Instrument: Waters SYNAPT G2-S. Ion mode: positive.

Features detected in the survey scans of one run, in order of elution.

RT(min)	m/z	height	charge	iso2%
6.12	748.4941	1.8e4	-	-
6.12	748.3716	1.5e4	-	-
6.12	793.9680	1.4e4	-	-
6.12	823.8514	1.2e4	-	-
6.12	824.0751	8.9e3	-	-
6.12	714.8715	8.3e3	-	-
6.12	822.1849	5.6e3	-	-
6.12	748.9987	5.2e3	-	-
6.12	821.7445	5.2e3	3	-
6.12	809.2213	3.0e3	-	-
6.12	821.6271	2.6e3	-	-
6.12	809.5009	2.1e3	-	-
6.12	798.2397	1.9e3	-	-
6.18	847.5586	1.3e4	-	-
6.18	810.6629	8.5e3	-	-
6.18	811.6644	7.4e3	-	-
6.18	811.4045	6.0e3	-	-
6.18	846.8814	5.7e3	-	-
6.18	810.8582	4.5e3	-	-
6.18	846.7330	4.4e3	-	-
6.18	810.7429	4.3e3	-	-
6.18	811.8747	4.2e3	-	-
6.18	809.0355	3.5e3	-	-
6.18	776.3847	3.2e3	-	-
6.18	809.2678	2.6e3	-	-
6.18	780.5550	2.4e3	-	-
6.18	814.8419	2.2e3	-	-
6.24	847.6934	1.2e4	1	85
6.24	849.7802	1.0e4	-	-
6.24	847.0039	1.0e4	1	56
6.24	848.9173	9.6e3	-	-
6.24	849.6002	9.5e3	-	-
6.24	849.8279	9.3e3	-	-
6.24	849.6448	8.8e3	-	-
6.24	846.6903	8.0e3	-	-
6.24	849.8740	7.4e3	-	-
6.24	813.6628	6.5e3	-	-
6.24	849.0569	6.2e3	2	-
6.24	849.1910	6.1e3	-	-
6.24	812.9265	6.0e3	-	-
6.24	812.7939	6.0e3	-	-
6.24	812.2259	5.7e3	-	-
6.24	847.4697	5.5e3	-	-
6.24	846.7745	5.3e3	2	-
6.24	847.4197	5.2e3	-	-
6.24	814.4072	5.2e3	-	-
6.24	812.7061	5.1e3	-	-
6.24	811.2288	4.8e3	-	-
6.24	848.8317	4.5e3	-	-
6.24	812.0551	4.4e3	-	-
6.24	848.0529	4.1e3	-	-
6.24	849.1432	4.1e3	-	-
6.24	813.5319	4.0e3	-	-
6.24	812.8796	4.0e3	-	-
6.24	813.4026	3.9e3	-	-
6.24	848.1881	3.9e3	-	-
6.24	813.7487	3.8e3	-	-
6.24	848.7395	3.5e3	2	-
6.24	810.6201	3.5e3	-	-
6.24	779.8466	3.3e3	-	-
6.24	812.3488	3.2e3	-	-
6.24	844.4231	3.2e3	-	-
6.24	812.9616	2.4e3	-	-
6.24	815.2703	2.1e3	-	-
6.33	849.1132	4.4e3	-	-
6.33	848.2517	2.8e3	-	-
6.33	846.9096	1.5e3	-	-
6.53	849.3269	3.8e3	-	-
6.61	847.7291	2.1e3	-	-
6.61	848.5247	1.9e3	-	-
6.61	848.5967	1.5e3	-	-
6.61	140.0680	1.5e3	-	-
6.61	111.9683	8.8e2	-	-
6.73	810.8442	1.4e3	3	-
6.81	847.9167	1.5e3	-	-
6.81	824.1836	8.5e2	-	-
6.87	847.5929	1.5e3	-	-
6.87	846.1103	1.2e3	-	-
6.87	195.9117	6.9e2	-	-
6.95	780.5900	1.6e3	-	-
6.95	813.8309	1.5e3	-	-
6.95	813.5130	1.2e3	-	-
6.95	112.9665	1.1e3	-	-
7.01	213.1458	3.2e3	-	-
7.01	653.8273	1.4e3	-	-
7.01	814.4945	1.2e3	-	-
7.09	715.0281	1.4e3	-	-
7.09	813.5704	1.2e3	-	-
7.09	849.6946	1.1e3	-	-
7.09	821.8449	7.8e2	-	-
7.09	844.1503	6.8e2	-	-
7.15	261.1093	2.1e4	-	-
7.15	848.6124	1.7e3	-	-
7.15	125.9861	1.5e3	-	-
7.21	756.1185	1.9e3	-	-
7.21	777.8003	1.3e3	-	-
7.21	847.1045	1.1e3	-	-
7.29	104.9538	6.9e2	-	-
7.35	250.1774	7.7e3	-	-
7.43	109.9686	1.2e3	-	-
